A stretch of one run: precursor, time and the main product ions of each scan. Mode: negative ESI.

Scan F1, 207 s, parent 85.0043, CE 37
57.0432,0.05
57.9934,0.06
85.0044,1.00

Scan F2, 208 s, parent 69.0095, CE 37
58.3401,0.19
69.0093,1.00

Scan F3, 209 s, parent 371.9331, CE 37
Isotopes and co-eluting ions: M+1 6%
61.8342,0.01
86.2453,0.02
103.0453,0.02
126.9050,1.00
126.9856,0.02
127.6354,0.02
147.5719,0.01

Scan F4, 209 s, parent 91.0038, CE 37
58.8486,0.17
62.6619,0.19
64.0392,0.19
64.3757,0.17
68.3515,0.18
70.7358,1.00
70.7400,0.62
74.5614,0.18

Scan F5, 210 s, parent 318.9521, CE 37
75.1002,0.20
90.0257,0.16
104.9556,0.18
112.9856,0.99
114.9900,0.38
126.9052,1.00
135.0607,0.18
174.0374,0.18
252.9726,0.20
263.1169,0.19

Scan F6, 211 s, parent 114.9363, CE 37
60.9319,0.04
63.3691,0.04
66.8533,0.05
71.1417,0.20
72.2671,0.04
114.9364,1.00

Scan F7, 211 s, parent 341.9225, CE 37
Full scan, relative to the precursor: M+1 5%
56.0470,0.03
61.5708,0.03
110.3798,0.03
111.3812,0.03
126.9050,1.00
221.9106,0.03

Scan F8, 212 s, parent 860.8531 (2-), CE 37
70.7693,0.14
112.9857,1.00
180.9736,0.12
248.9606,0.59
316.9480,0.38
326.3362,0.02
384.9340,0.19
452.9239,0.12
779.3304,0.02
1047.7976,0.03
1099.7604,0.03
1189.8467,0.02
1214.2272,0.02
1620.0277,0.02

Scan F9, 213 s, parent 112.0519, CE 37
50.6170,0.11
51.8153,0.08
54.7327,0.08
57.4653,0.10
58.2317,0.10
66.2871,0.12
70.6232,1.00
70.6950,0.09
73.7257,0.10
92.2904,0.11
98.7553,0.09
112.0519,0.83

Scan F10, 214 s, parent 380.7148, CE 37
126.9052,1.00
380.7146,0.11

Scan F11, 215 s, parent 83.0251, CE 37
62.9583,0.08
83.0252,1.00

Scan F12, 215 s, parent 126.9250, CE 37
126.9052,1.00
127.0516,0.01

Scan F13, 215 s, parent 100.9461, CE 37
57.0344,0.01
84.9511,0.07
95.8949,0.01
100.9461,1.00

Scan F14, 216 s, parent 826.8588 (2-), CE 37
90.3875,0.12
112.9856,1.00
120.5323,0.12
156.4564,0.12
180.9729,0.22
248.9604,0.17
268.8649,0.12
316.9490,0.28
461.3531,0.12
532.4848,0.13

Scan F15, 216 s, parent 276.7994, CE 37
126.9052,1.00
276.7997,0.80

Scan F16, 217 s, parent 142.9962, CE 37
50.1225,0.09
51.4980,0.08
69.0809,0.09
72.6088,0.12
75.0088,1.00
92.9188,0.09
100.6925,0.09
130.2310,0.08

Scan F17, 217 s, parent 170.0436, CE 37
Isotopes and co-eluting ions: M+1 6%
58.9739,0.05
91.9175,0.05
92.0079,0.06
102.0561,1.00

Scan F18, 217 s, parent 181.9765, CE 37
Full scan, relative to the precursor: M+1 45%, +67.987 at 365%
112.9856,1.00
113.9889,0.61
117.6191,0.27
134.6901,0.29
163.7613,0.29
176.9690,0.25

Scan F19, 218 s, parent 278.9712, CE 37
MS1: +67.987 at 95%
75.0088,1.00
109.8506,0.10
119.8801,0.09
142.9966,0.24

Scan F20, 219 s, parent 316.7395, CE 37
112.9858,1.00
126.9050,0.03
180.9733,0.06
316.7397,0.12

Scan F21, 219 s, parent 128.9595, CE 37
59.9194,0.63
72.4289,1.00
72.6069,0.66
79.5728,0.62
113.5575,0.72
114.5554,0.62

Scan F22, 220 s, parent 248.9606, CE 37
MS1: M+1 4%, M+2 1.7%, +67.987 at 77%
98.9491,0.03
112.9857,1.00

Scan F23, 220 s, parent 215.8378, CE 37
56.1606,0.02
61.6501,0.02
126.9051,0.50
144.6064,0.02
160.2418,0.02
196.2311,0.02
215.8378,1.00

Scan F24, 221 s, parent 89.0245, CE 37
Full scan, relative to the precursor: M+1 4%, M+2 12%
55.0084,0.56
69.2724,0.59
72.3459,0.55
78.0604,0.60
89.0243,1.00

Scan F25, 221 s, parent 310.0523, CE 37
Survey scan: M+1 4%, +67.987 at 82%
63.0717,0.14
70.9251,1.00
102.0564,0.64
170.0438,0.29
174.0768,0.24
254.7181,0.14

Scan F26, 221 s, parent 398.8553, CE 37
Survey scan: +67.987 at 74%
72.4144,0.09
102.9069,0.05
107.3500,0.04
126.9051,1.00
194.8931,0.52
318.4849,0.04

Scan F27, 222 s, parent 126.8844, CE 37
126.7562,0.01
126.9051,1.00
127.0489,0.01

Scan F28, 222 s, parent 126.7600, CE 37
126.9051,1.00
127.0513,0.01

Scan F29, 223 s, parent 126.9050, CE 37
126.9052,1.00
127.0478,0.01

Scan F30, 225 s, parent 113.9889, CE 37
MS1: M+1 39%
58.9476,0.18
58.9846,0.18
70.6246,0.69
70.6288,1.00

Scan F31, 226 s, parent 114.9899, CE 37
62.9738,1.00
88.6817,0.93
91.3354,0.96

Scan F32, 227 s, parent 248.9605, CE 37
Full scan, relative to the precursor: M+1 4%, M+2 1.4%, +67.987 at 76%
76.8943,0.10
112.9859,0.68
113.9890,1.00
163.1149,0.09
176.0980,0.11

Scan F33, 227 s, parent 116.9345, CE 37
57.0303,0.08
66.5059,0.08
73.0295,0.13
73.2928,0.08
82.4719,0.07
85.8152,0.07
116.9349,1.00

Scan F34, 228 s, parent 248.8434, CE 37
98.9492,0.05
112.9858,1.00

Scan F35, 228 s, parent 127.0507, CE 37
126.9051,1.00

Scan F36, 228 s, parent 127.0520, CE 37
126.9051,1.00

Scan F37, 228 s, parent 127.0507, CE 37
126.9051,1.00
127.0486,0.01

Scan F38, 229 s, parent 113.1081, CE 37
50.1854,0.43
57.0986,0.42
58.4049,0.41
68.9957,1.00
72.7025,0.57
84.9907,0.93
96.5527,0.42

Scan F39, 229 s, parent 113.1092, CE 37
68.9956,1.00
77.8840,0.14
84.9906,0.61
86.8807,0.16
102.0795,0.14

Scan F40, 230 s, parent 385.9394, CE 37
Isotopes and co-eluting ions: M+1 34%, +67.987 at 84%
76.9756,0.09
102.0331,0.08
112.9858,1.00
113.9892,0.51
162.1713,0.10

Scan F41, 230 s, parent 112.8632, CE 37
57.7700,0.42
59.7643,0.43
67.8934,0.42
68.9957,1.00
69.3793,0.41
70.4135,0.48
75.8529,0.45
106.4927,0.51
107.7602,0.52

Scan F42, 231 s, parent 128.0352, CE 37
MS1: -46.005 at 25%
54.7568,0.43
55.7979,0.46
60.0061,0.41
72.9614,0.57
83.2007,0.45
97.2720,0.43
97.7474,0.50
99.4423,0.39
128.0356,1.00

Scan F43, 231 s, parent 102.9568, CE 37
58.5245,0.08
59.0137,1.00
69.7198,0.08
72.5593,0.08

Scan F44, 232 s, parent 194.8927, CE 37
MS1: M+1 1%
126.9052,1.00
194.8926,0.04

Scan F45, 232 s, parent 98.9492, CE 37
82.9542,0.05
98.9491,1.00

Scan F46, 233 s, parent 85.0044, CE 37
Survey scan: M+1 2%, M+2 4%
56.5947,0.05
58.0661,0.05
67.3230,0.07
72.3981,0.08
79.7581,0.06
85.0044,1.00

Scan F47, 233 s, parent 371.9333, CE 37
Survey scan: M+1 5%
53.6051,0.01
61.9915,0.01
117.1650,0.01
126.9052,1.00
134.2368,0.01
225.5506,0.01

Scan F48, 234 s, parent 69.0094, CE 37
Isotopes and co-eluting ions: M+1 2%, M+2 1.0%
69.0095,1.00

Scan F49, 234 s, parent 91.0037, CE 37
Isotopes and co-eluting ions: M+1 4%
54.7546,0.78
60.0482,0.92
74.6517,1.00

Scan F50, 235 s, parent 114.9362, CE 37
50.0203,0.03
52.0812,0.03
71.9688,0.07
113.1362,0.03
114.9364,1.00

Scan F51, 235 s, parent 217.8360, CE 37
90.9925,0.04
112.1037,0.04
126.9053,0.63
202.9947,0.04
217.8361,1.00

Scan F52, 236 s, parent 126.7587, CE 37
126.9052,1.00

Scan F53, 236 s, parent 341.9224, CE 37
53.2392,0.04
76.5784,0.05
105.6279,0.05
118.7978,0.04
126.9052,1.00
218.2806,0.04
243.5901,0.05
245.2245,0.05

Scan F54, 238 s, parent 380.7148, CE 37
126.9052,1.00
380.7150,0.09

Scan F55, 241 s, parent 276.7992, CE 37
126.9051,1.00
276.7996,0.78

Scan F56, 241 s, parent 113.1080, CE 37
68.9957,1.00
84.9907,0.61
90.8293,0.13
109.4352,0.13

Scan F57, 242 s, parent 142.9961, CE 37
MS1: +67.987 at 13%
66.0595,0.06
75.0088,1.00
92.9348,0.06
134.0971,0.07

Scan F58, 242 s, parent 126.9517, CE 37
126.9053,1.00
127.0516,0.01

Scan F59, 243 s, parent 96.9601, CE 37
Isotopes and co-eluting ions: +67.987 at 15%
94.9040,0.07
96.9600,1.00

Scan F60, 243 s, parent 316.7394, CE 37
112.9858,1.00
126.9053,0.04
180.9732,0.06
316.7398,0.28

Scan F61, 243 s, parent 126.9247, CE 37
126.9052,1.00

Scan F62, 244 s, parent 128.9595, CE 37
82.1292,0.90
83.3824,1.00
88.1863,0.90
108.9110,0.98

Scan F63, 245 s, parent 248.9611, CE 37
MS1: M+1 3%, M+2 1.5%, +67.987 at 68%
98.9492,0.16
112.9858,1.00

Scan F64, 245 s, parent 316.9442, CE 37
70.9708,0.02
70.9748,0.02
112.9858,1.00
126.9050,0.09
180.9738,0.04

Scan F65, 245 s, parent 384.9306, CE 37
112.9857,1.00
180.9729,0.08
248.9608,0.04

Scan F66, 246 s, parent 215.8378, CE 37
57.3843,0.02
63.1484,0.02
63.4288,0.02
99.8397,0.02
101.8817,0.02
109.4346,0.02
126.9051,0.59
215.8380,1.00

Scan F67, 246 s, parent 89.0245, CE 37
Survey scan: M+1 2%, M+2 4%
51.3239,0.25
57.6740,0.25
60.1991,0.24
71.2908,1.00
85.9441,0.22

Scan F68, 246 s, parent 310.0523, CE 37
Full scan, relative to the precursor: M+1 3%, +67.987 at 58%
72.1048,0.36
102.0561,1.00
104.8620,0.37
170.0438,0.70
195.1104,0.50
276.0442,0.44

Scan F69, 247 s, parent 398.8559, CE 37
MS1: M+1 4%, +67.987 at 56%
63.4681,0.05
97.8102,0.04
126.9052,1.00
143.4244,0.04
194.8927,0.60
394.0645,0.05

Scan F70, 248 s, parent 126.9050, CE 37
71.0162,0.01
126.9051,1.00

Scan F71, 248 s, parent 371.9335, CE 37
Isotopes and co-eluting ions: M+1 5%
54.0655,0.13
63.9717,0.12
65.0198,0.13
70.9976,1.00
101.0252,0.13
126.9055,0.84

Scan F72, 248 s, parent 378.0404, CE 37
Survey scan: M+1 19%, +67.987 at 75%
51.8079,0.57
52.0876,0.54
64.1606,0.61
92.2201,0.54
102.0565,1.00
172.3447,0.58
174.0773,0.70
208.2949,0.62

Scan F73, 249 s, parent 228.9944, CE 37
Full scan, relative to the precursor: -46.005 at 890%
53.7464,0.83
60.8038,0.92
100.5670,0.87
103.3009,0.79
145.3425,1.00

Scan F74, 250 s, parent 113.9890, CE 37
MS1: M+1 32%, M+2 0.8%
50.5267,0.11
58.2183,0.13
70.6252,1.00
70.6296,0.30
110.6951,0.11

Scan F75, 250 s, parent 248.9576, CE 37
98.9491,0.21
112.9858,1.00
126.9051,0.03

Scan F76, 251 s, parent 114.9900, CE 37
63.0574,1.00
64.8453,0.95
78.8528,0.93

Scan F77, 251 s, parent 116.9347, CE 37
71.6800,0.26
99.0823,0.07
116.9347,1.00

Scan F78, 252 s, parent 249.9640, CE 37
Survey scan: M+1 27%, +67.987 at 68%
62.0425,0.22
75.9596,0.20
96.9652,0.24
112.9857,0.81
113.9891,1.00
145.9883,0.24

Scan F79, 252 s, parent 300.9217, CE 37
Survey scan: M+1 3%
52.8017,0.14
53.3847,0.12
68.8762,0.16
90.5589,0.15
126.9050,1.00
132.9527,0.14
175.4119,0.16
176.4282,0.18
186.7361,0.15
211.8516,0.15
232.4484,0.14

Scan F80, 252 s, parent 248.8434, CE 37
98.9491,0.29
112.9857,1.00
126.9053,0.04
248.8438,0.04

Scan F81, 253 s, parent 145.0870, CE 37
52.1509,0.97
95.7248,1.00

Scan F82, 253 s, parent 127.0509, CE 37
126.9051,1.00

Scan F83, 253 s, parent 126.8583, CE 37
126.9052,1.00

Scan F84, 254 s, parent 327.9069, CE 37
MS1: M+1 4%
126.9052,1.00
197.0456,0.01
298.8196,0.01

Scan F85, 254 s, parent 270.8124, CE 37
57.1526,0.04
59.7403,0.04
64.6275,0.04
70.6031,0.43
79.4882,0.05
91.5719,0.04
97.3822,0.05
101.1783,0.04
126.9051,1.00
147.5329,0.04
199.5534,0.04
219.1524,0.05

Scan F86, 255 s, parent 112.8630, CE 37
62.4861,0.11
68.9959,1.00
71.4888,0.57
84.9907,0.28
94.4842,0.11
100.6158,0.10
102.2828,0.10

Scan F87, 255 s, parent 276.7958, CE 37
126.9051,1.00
276.7996,0.96

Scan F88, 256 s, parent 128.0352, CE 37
53.3637,0.47
64.0916,0.39
65.8629,0.41
68.2885,0.47
70.6604,0.47
71.3861,0.44
80.0150,0.43
109.4109,0.48
128.0355,1.00

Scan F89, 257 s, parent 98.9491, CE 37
82.9542,0.05
98.9491,1.00

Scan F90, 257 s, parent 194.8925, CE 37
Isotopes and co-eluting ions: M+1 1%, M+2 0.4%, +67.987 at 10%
126.9051,1.00
194.8930,0.03

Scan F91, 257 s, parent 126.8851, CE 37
126.9052,1.00
127.0498,0.01

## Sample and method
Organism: Mus musculus
Mass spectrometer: Thermo Q Exactive Plus Orbitrap
Sample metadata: time: 60 min after glutamine; genotype: wild type; material: primary hepatocytes; treatment: 5 mM glutamine resupply after glutamine-free medium; chromatography: Other; HILICpak VT50 2D column (150 mm x 2.0 mm, 5 µm particle size, Shodex, Japan)
Title: GLS2KO vs WT mouse hepatocytes
